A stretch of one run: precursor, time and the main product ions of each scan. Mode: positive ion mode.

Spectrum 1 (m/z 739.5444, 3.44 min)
mass/charge | Intensity
739.538 | 999
259.066 | 84
59.067 | 51
681.355 | 27
282.154 | 26
503.364 | 17
185.071 | 14
679.425 | 13
427.027 | 11
59.059 | 10

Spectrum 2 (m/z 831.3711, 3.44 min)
mass/charge | Intensity
831.371 | 999
195.036 | 290
637.340 | 148
813.039 | 55
619.017 | 43
618.992 | 33
618.006 | 33
743.437 | 24
116.966 | 24
637.170 | 22

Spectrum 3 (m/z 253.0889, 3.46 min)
mass/charge | Intensity
195.036 | 999
116.968 | 772
59.064 | 408
253.087 | 66
134.978 | 55
114.951 | 31
152.989 | 28
88.937 | 23
169.115 | 15
211.101 | 11

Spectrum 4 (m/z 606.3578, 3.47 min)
mass/charge | Intensity
606.352 | 999
411.047 | 164
260.046 | 134
217.018 | 114
412.049 | 81
578.358 | 79
286.068 | 62
218.025 | 46
372.344 | 32
302.051 | 25

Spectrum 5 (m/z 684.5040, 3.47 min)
mass/charge | Intensity
684.499 | 999
649.466 | 449
385.223 | 291
227.135 | 158
495.365 | 152
479.365 | 125
341.011 | 108
509.398 | 108
367.209 | 69
509.379 | 68

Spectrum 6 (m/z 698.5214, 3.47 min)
mass/charge | Intensity
504.372 | 999
698.522 | 901
217.017 | 617
218.022 | 156
503.370 | 154
638.308 | 134
613.486 | 134
529.387 | 128
629.485 | 112
335.256 | 63

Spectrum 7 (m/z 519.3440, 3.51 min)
mass/charge | Intensity
519.351 | 999
459.342 | 130
363.257 | 82
477.345 | 62

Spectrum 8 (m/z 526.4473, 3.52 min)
mass/charge | Intensity
526.445 | 999
463.378 | 281
337.277 | 216
509.352 | 133
508.348 | 100
445.361 | 93
417.406 | 90
463.397 | 63
197.119 | 62
95.086 | 57

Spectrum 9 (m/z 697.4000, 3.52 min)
mass/charge | Intensity
697.409 | 999
503.370 | 878
217.017 | 583
637.307 | 172
581.265 | 40
581.238 | 31
431.161 | 27
501.786 | 21
679.516 | 17
637.243 | 16

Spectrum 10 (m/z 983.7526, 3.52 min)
mass/charge | Intensity
503.371 | 999
983.754 | 374
965.638 | 42
965.592 | 16
923.533 | 13
918.511 | 13
485.366 | 13
810.600 | 12
743.521 | 11

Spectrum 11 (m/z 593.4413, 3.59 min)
mass/charge | Intensity
593.441 | 999
584.933 | 251
133.086 | 84
89.063 | 58
177.112 | 52
195.033 | 42
458.785 | 30
341.336 | 21
533.229 | 19
59.063 | 18

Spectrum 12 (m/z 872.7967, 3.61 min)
mass/charge | Intensity
575.503 | 999
854.575 | 547
599.500 | 524
184.072 | 291
601.512 | 221
855.758 | 179
854.617 | 164
855.579 | 146
836.534 | 131
837.542 | 120

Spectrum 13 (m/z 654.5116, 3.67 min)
mass/charge | Intensity
598.221 | 999
637.307 | 898
542.165 | 459
581.242 | 414
654.508 | 293
311.293 | 148
597.223 | 146
525.179 | 98
329.099 | 91
330.099 | 90

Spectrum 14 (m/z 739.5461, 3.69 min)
mass/charge | Intensity
739.547 | 999
59.064 | 50
679.454 | 40
704.477 | 27
545.376 | 15
531.374 | 12
699.407 | 10
59.077 | 7
721.436 | 7
721.493 | 7

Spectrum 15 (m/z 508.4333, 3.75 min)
mass/charge | Intensity
508.438 | 999
480.361 | 239
114.055 | 195
412.319 | 133
247.245 | 103
195.033 | 92
149.098 | 80
135.128 | 76
184.074 | 59
156.069 | 27

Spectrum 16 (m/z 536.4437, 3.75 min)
mass/charge | Intensity
478.400 | 999
518.389 | 829
460.379 | 521
59.064 | 495
281.062 | 475
476.183 | 265
59.058 | 120
59.076 | 93
478.378 | 89
443.352 | 85

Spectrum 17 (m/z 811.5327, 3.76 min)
mass/charge | Intensity
811.531 | 999
617.181 | 639
616.180 | 108
793.562 | 50
184.074 | 44
793.536 | 36
752.464 | 28
758.541 | 19
793.599 | 14
606.471 | 14

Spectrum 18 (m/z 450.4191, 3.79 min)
mass/charge | Intensity
347.318 | 999
433.400 | 384
450.415 | 298
329.303 | 223
151.097 | 148
116.967 | 76
408.348 | 71
98.063 | 70
256.160 | 56
223.958 | 53

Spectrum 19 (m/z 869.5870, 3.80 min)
mass/charge | Intensity
869.590 | 999
851.570 | 171
643.461 | 32
559.366 | 32
277.223 | 30
833.577 | 28
575.352 | 20
351.253 | 18
851.609 | 17
700.486 | 16

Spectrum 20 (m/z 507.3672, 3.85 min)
mass/charge | Intensity
447.338 | 999
195.033 | 825

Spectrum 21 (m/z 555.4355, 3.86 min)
mass/charge | Intensity
555.437 | 999
59.063 | 105
537.443 | 87
467.373 | 81
408.308 | 76
363.317 | 72
361.386 | 54
431.254 | 39
120.086 | 31
361.359 | 27

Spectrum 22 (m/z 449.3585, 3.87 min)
mass/charge | Intensity
449.357 | 999
392.235 | 170
389.098 | 150
195.040 | 133
431.021 | 118
181.084 | 102
59.062 | 100
255.007 | 91
212.954 | 83
377.208 | 74

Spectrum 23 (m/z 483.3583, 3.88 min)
mass/charge | Intensity
483.351 | 999
59.063 | 128
423.329 | 105
221.139 | 76
59.071 | 20

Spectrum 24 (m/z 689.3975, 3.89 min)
mass/charge | Intensity
689.393 | 999
195.035 | 848
629.405 | 279
495.401 | 165
395.238 | 148
487.352 | 82
116.969 | 80
671.503 | 48
569.428 | 44

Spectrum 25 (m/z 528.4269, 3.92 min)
mass/charge | Intensity
493.393 | 999
339.289 | 564
229.144 | 283
493.349 | 54
217.012 | 54
109.100 | 51
405.389 | 49

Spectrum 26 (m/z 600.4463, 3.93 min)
mass/charge | Intensity
467.373 | 999
327.182 | 672
411.304 | 221
453.356 | 93
195.034 | 61
155.105 | 27

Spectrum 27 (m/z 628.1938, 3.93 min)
mass/charge | Intensity
371.100 | 999
355.071 | 928
628.194 | 516
445.118 | 296
341.025 | 295
223.063 | 264
281.053 | 231
429.086 | 204
267.003 | 180
297.089 | 153

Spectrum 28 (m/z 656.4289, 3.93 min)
mass/charge | Intensity
656.428 | 999
195.035 | 446
445.381 | 183
427.355 | 180
444.391 | 158
403.363 | 140
462.385 | 102
265.144 | 96
639.308 | 88
116.966 | 68

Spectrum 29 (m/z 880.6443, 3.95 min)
mass/charge | Intensity
880.640 | 999
845.602 | 127
551.403 | 114
615.497 | 94
563.372 | 85
721.494 | 68
862.627 | 67
827.589 | 58
184.075 | 47
693.493 | 43

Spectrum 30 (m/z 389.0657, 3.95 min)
mass/charge | Intensity
195.036 | 999
116.968 | 324
371.056 | 166
134.979 | 49
389.066 | 48
152.989 | 26
329.008 | 13

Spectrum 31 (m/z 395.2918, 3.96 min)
mass/charge | Intensity
201.044 | 999
395.295 | 605
377.345 | 203
232.983 | 182
293.021 | 179
337.222 | 128
234.104 | 106
251.146 | 83
233.984 | 80
100.128 | 70

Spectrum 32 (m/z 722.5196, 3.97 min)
mass/charge | Intensity
722.530 | 999
704.516 | 168
337.271 | 121
704.479 | 96
662.476 | 93
533.346 | 83
528.348 | 83
687.491 | 71
262.043 | 59
395.287 | 54

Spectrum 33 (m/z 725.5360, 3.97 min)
mass/charge | Intensity
725.546 | 999
505.394 | 778
708.522 | 395
655.308 | 380
531.420 | 342
293.215 | 339
195.044 | 276
708.398 | 132
707.404 | 132
707.464 | 132

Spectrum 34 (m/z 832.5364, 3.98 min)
mass/charge | Intensity
797.552 | 999
815.567 | 687
521.344 | 534
643.455 | 440
505.349 | 349
814.570 | 337
814.527 | 223
796.503 | 180
780.535 | 161
798.524 | 128

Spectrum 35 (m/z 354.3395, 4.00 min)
mass/charge | Intensity
354.334 | 999
294.015 | 272
293.007 | 204
251.134 | 126
233.986 | 122
102.093 | 120
210.128 | 115
195.040 | 111
91.059 | 38

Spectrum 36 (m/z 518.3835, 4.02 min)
mass/charge | Intensity
518.383 | 999
252.087 | 373
500.379 | 110
195.034 | 44
482.368 | 30
474.362 | 29
179.108 | 18
206.084 | 13
86.059 | 12

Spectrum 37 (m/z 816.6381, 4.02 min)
mass/charge | Intensity
798.562 | 999
816.637 | 901
184.074 | 360
506.359 | 181
675.522 | 141
644.454 | 141
770.553 | 133
521.347 | 119
799.619 | 119
657.493 | 92

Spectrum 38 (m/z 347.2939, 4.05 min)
mass/charge | Intensity
347.289 | 999
195.037 | 122
287.220 | 99

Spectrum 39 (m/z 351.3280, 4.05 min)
mass/charge | Intensity
315.308 | 999
333.311 | 822
157.132 | 141

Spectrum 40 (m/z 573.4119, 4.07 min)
mass/charge | Intensity
573.409 | 999
195.035 | 350
59.075 | 74
59.065 | 49
379.382 | 47
116.967 | 44
253.189 | 38
555.406 | 38
280.878 | 13

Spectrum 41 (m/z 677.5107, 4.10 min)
mass/charge | Intensity
677.515 | 999
659.495 | 498
617.183 | 388
383.242 | 112
505.356 | 110
277.217 | 68
579.539 | 51
505.385 | 40
617.403 | 35
483.355 | 31

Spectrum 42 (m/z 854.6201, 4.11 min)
mass/charge | Intensity
836.577 | 999
819.577 | 784
836.627 | 396
508.372 | 273
836.531 | 257
507.380 | 254
184.075 | 248
811.483 | 230
521.352 | 184
794.547 | 182

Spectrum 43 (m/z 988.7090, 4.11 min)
mass/charge | Intensity
988.707 | 999
935.665 | 214
643.456 | 190
659.456 | 123
953.667 | 100
829.547 | 73
293.211 | 57
970.702 | 29
837.586 | 23
811.528 | 23

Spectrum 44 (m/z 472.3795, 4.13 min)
mass/charge | Intensity
472.377 | 999
444.402 | 274
165.091 | 155
203.106 | 106
427.354 | 102
414.327 | 101
431.178 | 77
178.089 | 66
399.370 | 49
57.045 | 37

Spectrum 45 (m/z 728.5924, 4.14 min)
mass/charge | Intensity
728.584 | 999
711.558 | 83
459.263 | 66
693.488 | 59
549.409 | 53
437.254 | 47
710.485 | 40
710.515 | 37
383.279 | 37
587.480 | 34

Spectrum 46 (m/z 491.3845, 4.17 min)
mass/charge | Intensity
491.382 | 999
59.061 | 118
153.055 | 95
431.183 | 79
154.128 | 47

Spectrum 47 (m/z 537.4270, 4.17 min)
mass/charge | Intensity
537.426 | 999
59.064 | 357
520.374 | 128
519.394 | 128
477.339 | 55
195.035 | 44
282.051 | 42
281.049 | 21
400.048 | 12

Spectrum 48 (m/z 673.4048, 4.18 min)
mass/charge | Intensity
195.036 | 999
619.020 | 90
134.980 | 63
116.965 | 59
116.972 | 29
197.103 | 13

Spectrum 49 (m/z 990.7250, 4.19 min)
mass/charge | Intensity
990.721 | 999
937.672 | 158
643.460 | 107
919.670 | 72
955.688 | 54
293.213 | 52
645.468 | 49
521.347 | 41
815.568 | 36
813.559 | 35

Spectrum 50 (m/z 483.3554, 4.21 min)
mass/charge | Intensity
483.358 | 999
369.245 | 136
425.306 | 127
59.064 | 101
465.351 | 89
341.250 | 86
409.286 | 76
313.179 | 61
425.325 | 57
381.322 | 54

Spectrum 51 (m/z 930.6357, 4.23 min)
mass/charge | Intensity
930.638 | 999
912.616 | 62
928.544 | 22
859.587 | 21
912.659 | 14
870.567 | 14
895.614 | 11
768.500 | 7
605.466 | 6

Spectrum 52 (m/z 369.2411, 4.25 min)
mass/charge | Intensity
369.241 | 999
351.260 | 459
327.205 | 271
250.200 | 79
195.101 | 47
127.037 | 38
313.176 | 29
99.064 | 17

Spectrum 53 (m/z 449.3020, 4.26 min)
mass/charge | Intensity
449.304 | 999
116.970 | 510
375.227 | 471
255.005 | 316
431.355 | 190
388.985 | 180
59.065 | 175
346.922 | 113
195.057 | 42

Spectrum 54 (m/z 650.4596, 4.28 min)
mass/charge | Intensity
590.247 | 999
184.070 | 558
465.362 | 444
333.206 | 375
95.100 | 200

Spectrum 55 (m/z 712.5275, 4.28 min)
mass/charge | Intensity
677.497 | 999
523.406 | 878
523.395 | 703
439.260 | 644
430.252 | 637
385.253 | 603
561.455 | 546
493.395 | 512
467.375 | 498
694.485 | 405

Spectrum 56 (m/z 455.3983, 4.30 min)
mass/charge | Intensity
455.398 | 999
261.116 | 228
189.101 | 123
437.302 | 40
190.109 | 35
261.080 | 21
143.071 | 8
125.061 | 7

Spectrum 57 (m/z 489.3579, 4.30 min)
mass/charge | Intensity
489.358 | 999
295.213 | 138
167.075 | 104
447.350 | 57
391.283 | 53
215.106 | 39

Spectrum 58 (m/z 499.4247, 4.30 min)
mass/charge | Intensity
499.430 | 999
59.064 | 324
481.365 | 130
59.078 | 106
59.071 | 58
439.319 | 41

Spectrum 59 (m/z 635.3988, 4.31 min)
mass/charge | Intensity
195.037 | 999
635.392 | 785
575.310 | 288
547.358 | 127
116.969 | 82
617.391 | 81
575.289 | 78
463.294 | 70
232.981 | 67
217.007 | 64

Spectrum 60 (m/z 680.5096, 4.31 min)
mass/charge | Intensity
680.511 | 999
491.371 | 550
383.241 | 240
486.366 | 202
662.504 | 186
485.358 | 149
663.451 | 137
620.260 | 48
383.260 | 47
671.502 | 38

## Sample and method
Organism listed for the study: Homo sapiens/Rattus norvegicus
Method: QTOF positive mode
Study: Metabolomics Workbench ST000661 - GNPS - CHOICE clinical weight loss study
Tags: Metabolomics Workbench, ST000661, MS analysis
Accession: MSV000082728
